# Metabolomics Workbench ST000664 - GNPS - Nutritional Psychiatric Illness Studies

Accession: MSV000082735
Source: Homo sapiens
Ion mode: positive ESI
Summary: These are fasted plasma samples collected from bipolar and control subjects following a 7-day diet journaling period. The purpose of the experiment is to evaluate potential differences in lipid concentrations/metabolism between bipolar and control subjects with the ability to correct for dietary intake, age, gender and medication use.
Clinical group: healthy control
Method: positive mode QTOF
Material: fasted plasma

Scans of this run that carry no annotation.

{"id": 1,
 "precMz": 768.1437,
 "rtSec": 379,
 "msms": [[184.0736, 33], [185.0758, 5], [579.5327, 50], [758.5660, 65], [759.5712, 100], [760.5722, 57]]}

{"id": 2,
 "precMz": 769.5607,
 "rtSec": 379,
 "msms": [[184.0732, 12], [579.5306, 12], [580.5366, 100], [597.4829, 6], [721.4800, 8], [752.5481, 7], [758.5657, 45], [759.5681, 6]]}

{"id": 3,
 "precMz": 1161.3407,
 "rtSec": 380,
 "msms": [[184.0726, 17], [758.5646, 100], [759.5680, 32], [760.5747, 9], [780.5474, 54], [781.5538, 42], [782.5657, 82], [783.5725, 25], [784.5672, 15], [804.5410, 22], [805.5217, 8], [805.5623, 13], [806.5652, 33], [1161.3394, 37]]}

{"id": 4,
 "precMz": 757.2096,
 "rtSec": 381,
 "msms": [[184.0739, 100], [185.0778, 10]]}

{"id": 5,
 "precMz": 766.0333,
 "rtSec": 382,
 "msms": [[184.0732, 11], [579.5324, 20], [580.5372, 41], [581.5409, 11], [623.5012, 10], [624.5032, 100], [625.5084, 41]]}

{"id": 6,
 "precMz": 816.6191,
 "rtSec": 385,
 "msms": [[184.0737, 17], [758.5662, 100], [816.6077, 25]]}

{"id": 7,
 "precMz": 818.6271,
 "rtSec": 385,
 "msms": [[184.0732, 32], [759.5707, 14], [760.5722, 100], [784.5811, 6], [785.5878, 7]]}

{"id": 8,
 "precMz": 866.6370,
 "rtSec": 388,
 "msms": [[184.0736, 12], [808.5817, 100], [866.6289, 21]]}

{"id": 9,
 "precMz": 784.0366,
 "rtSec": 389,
 "msms": [[125.0006, 10], [184.0737, 100], [184.9634, 8], [496.3375, 5], [782.0718, 18]]}

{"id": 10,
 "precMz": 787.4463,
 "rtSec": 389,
 "msms": [[184.0741, 100], [185.0767, 44], [186.0782, 31], [187.0799, 5], [772.5840, 5], [784.5817, 7], [785.0681, 8]]}

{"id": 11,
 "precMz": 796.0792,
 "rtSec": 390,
 "msms": [[184.0735, 100], [579.5325, 27], [580.5361, 16], [623.4970, 14], [624.5016, 9], [747.4889, 14], [748.4939, 10], [784.5807, 95], [785.5784, 87], [786.5837, 6], [796.0695, 12]]}

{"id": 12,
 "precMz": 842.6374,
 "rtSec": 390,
 "msms": [[184.0737, 13], [784.5800, 100], [842.6325, 14]]}

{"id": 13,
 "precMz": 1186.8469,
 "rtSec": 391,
 "msms": [[184.0729, 11], [747.4838, 5], [758.5688, 9], [772.5772, 11], [782.5651, 6], [784.5795, 100], [785.5906, 15], [806.5673, 83], [807.5685, 7], [808.5833, 9], [1186.8386, 28]]}

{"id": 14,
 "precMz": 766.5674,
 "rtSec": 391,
 "msms": [[184.0736, 32], [339.2894, 11], [625.5166, 100], [766.5596, 93]]}

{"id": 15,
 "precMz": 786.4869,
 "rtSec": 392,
 "msms": [[125.0001, 6], [184.0737, 100], [185.0764, 51], [186.0780, 26], [784.0693, 14]]}

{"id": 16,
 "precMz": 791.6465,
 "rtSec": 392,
 "msms": [[184.0732, 58], [185.0756, 7], [605.5479, 7], [606.5505, 100], [650.5206, 51], [733.6107, 7], [758.5710, 5], [782.5775, 6], [784.5843, 8]]}

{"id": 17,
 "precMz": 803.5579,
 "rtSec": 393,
 "msms": [[184.0737, 7], [478.3296, 8], [502.3277, 1], [502.3405, 1], [503.3211, 1], [504.3459, 1], [528.2960, 1], [528.3481, 10], [529.3450, 1], [601.5167, 4], [675.4371, 2], [690.2958, 1], [744.5313, 1], [763.4644, 2], [773.5856, 1], [782.5571, 2], [784.5801, 4], [784.6135, 1], [785.5851, 1], [796.5739, 2], [800.9980, 1], [803.5574, 100]]}

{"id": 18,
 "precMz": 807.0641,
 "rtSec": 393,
 "msms": [[146.9822, 7], [184.0741, 100], [601.5190, 11], [602.5190, 5], [623.5011, 50], [624.5072, 25], [747.4909, 39], [748.4963, 32], [784.5869, 22], [785.5821, 25], [786.5928, 15]]}

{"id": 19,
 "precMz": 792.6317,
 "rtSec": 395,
 "msms": [[184.0733, 100], [651.5309, 15], [734.5662, 63], [784.5818, 8], [790.0452, 5]]}

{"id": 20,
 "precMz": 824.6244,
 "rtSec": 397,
 "msms": [[184.0744, 18], [766.5715, 100]]}

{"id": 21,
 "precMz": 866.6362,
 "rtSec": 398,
 "msms": [[184.0738, 11], [808.5831, 100]]}

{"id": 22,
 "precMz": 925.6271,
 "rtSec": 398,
 "msms": [[184.0743, 16], [731.6026, 100], [925.6297, 18]]}

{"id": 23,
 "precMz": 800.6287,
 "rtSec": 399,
 "msms": [[184.0743, 21], [742.5721, 100]]}

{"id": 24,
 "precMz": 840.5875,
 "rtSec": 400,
 "msms": [[184.0744, 8], [655.5656, 13], [657.5166, 3], [781.5095, 16], [782.5649, 63], [840.5782, 100]]}

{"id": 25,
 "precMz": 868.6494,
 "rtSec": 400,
 "msms": [[184.0745, 11], [810.5980, 100], [868.6475, 18]]}

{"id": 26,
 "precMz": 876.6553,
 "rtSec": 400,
 "msms": [[184.0743, 11], [818.6035, 100], [876.6520, 16]]}

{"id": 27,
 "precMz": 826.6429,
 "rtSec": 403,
 "msms": [[184.0722, 15], [768.5851, 100], [826.6322, 27]]}

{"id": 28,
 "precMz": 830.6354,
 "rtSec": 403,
 "msms": [[184.0728, 36], [771.4940, 5], [771.5698, 4], [772.5752, 100]]}

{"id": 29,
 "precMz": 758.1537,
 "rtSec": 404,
 "msms": [[184.0739, 100], [185.0760, 6]]}

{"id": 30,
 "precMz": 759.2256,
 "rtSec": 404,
 "msms": [[184.0738, 100], [185.0766, 18]]}

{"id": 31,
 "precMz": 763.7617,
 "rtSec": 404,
 "msms": [[184.0737, 100], [185.0766, 53], [186.0782, 41], [187.0805, 6], [761.1425, 10]]}

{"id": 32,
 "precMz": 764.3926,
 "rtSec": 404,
 "msms": [[184.0736, 100], [185.0763, 51], [186.0779, 51], [187.0803, 11], [579.5274, 66], [623.4980, 6], [760.5887, 5], [761.5848, 5], [762.1367, 6]]}

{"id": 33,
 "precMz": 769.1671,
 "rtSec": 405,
 "msms": [[184.0735, 32], [760.5810, 100], [761.5859, 17]]}

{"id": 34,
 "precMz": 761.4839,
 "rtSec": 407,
 "msms": [[125.0006, 9], [184.0738, 100], [184.9636, 7], [185.0763, 37], [497.3415, 4], [759.1497, 18]]}

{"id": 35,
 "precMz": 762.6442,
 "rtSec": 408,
 "msms": [[125.0001, 6], [184.0737, 100], [185.0764, 53], [186.0780, 26], [760.1454, 12]]}

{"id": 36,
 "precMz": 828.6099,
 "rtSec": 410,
 "msms": [[184.0735, 18], [770.6004, 18], [828.6094, 100]]}

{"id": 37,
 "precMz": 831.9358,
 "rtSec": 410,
 "msms": [[184.0729, 71], [185.0758, 8], [648.5553, 10], [649.5104, 21], [772.5662, 12], [773.5059, 20], [773.5970, 42], [786.6061, 13], [787.5936, 4], [810.5992, 100], [811.6018, 88], [812.5970, 14]]}

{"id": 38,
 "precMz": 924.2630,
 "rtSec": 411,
 "msms": [[223.0618, 4], [281.0530, 6], [297.0850, 3], [341.0161, 8], [355.0694, 22], [371.1009, 24], [429.0891, 17], [445.1193, 20], [503.1088, 4], [519.1455, 7], [673.5115, 3], [797.4982, 3], [810.6160, 3], [811.5715, 2], [811.6157, 3], [836.6033, 2], [837.6089, 6], [842.6143, 2], [889.2144, 5], [889.2292, 1], [889.2526, 5], [924.2679, 100]]}

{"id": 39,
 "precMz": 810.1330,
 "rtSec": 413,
 "msms": [[125.0006, 9], [184.0739, 100], [184.9639, 8], [524.3703, 7], [808.0029, 19], [808.5773, 4]]}

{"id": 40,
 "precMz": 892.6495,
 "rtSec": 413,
 "msms": [[184.0733, 10], [832.5051, 7], [834.6006, 100], [892.6418, 15]]}

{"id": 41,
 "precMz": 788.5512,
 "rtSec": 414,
 "msms": [[125.0005, 8], [184.0739, 100], [185.0765, 52], [186.0781, 30], [786.0795, 17]]}

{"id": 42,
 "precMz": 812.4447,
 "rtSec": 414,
 "msms": [[184.0741, 100], [185.0769, 38], [186.0783, 14], [809.9978, 9]]}

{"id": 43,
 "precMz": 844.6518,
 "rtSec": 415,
 "msms": [[184.0740, 13], [786.5983, 100], [844.6476, 17]]}

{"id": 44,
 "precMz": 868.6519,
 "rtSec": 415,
 "msms": [[184.0733, 12], [810.5995, 100], [868.6475, 19]]}

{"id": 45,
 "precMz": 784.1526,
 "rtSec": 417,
 "msms": [[184.0736, 100], [185.0755, 4]]}

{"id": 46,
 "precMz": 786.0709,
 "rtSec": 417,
 "msms": [[86.0985, 4], [125.0009, 10], [184.0739, 100], [184.8510, 5], [184.9637, 8], [185.0697, 5], [185.1693, 4], [524.3701, 9], [784.0793, 22]]}

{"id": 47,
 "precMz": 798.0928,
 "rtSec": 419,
 "msms": [[184.0732, 60], [185.0762, 7], [625.5110, 12], [626.5151, 9], [749.5081, 15], [750.5127, 14], [786.5960, 100], [787.5975, 86], [788.6045, 5], [798.0937, 15]]}

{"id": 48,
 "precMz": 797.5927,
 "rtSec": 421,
 "msms": [[184.0743, 100], [185.0771, 11], [625.5165, 6], [749.5068, 7], [786.5972, 52], [787.6043, 4]]}

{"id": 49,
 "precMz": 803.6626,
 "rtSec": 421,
 "msms": [[184.0738, 32], [743.5710, 3], [744.5870, 4], [745.5873, 65], [803.6580, 100]]}

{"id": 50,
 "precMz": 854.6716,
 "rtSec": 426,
 "msms": [[184.0734, 13], [796.6191, 100]]}

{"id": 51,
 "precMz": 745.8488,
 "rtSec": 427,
 "msms": [[184.0739, 62], [185.0764, 9], [603.5325, 7], [604.5373, 100]]}

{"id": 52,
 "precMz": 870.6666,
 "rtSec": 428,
 "msms": [[184.0742, 10], [812.6122, 100], [870.6650, 14]]}

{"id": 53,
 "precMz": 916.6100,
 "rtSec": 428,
 "msms": [[651.5329, 8], [775.5214, 13], [812.6030, 8], [834.5955, 87], [916.5990, 100]]}

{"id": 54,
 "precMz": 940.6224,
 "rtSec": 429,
 "msms": [[184.0731, 10], [746.6019, 100], [940.6289, 27]]}

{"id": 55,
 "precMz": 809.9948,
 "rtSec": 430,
 "msms": [[184.0734, 100], [604.5462, 6], [626.5103, 10], [750.5026, 12], [750.5331, 6], [784.5740, 5], [786.6158, 4]]}

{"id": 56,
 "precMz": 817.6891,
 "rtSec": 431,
 "msms": [[184.0734, 26], [758.5174, 15], [759.5571, 8], [759.6320, 100]]}

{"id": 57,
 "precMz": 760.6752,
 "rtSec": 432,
 "msms": [[125.0000, 4], [184.0735, 100], [185.0764, 25], [742.6281, 8], [758.1973, 5]]}

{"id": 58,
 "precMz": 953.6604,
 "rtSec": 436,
 "msms": [[184.0734, 16], [759.5632, 4], [759.6337, 100], [953.6596, 24]]}

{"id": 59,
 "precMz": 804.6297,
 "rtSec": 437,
 "msms": [[184.0734, 20], [663.5644, 4], [746.6016, 100], [804.6324, 54]]}

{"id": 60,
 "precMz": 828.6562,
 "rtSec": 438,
 "msms": [[184.0737, 15], [770.6041, 100], [828.6441, 43]]}
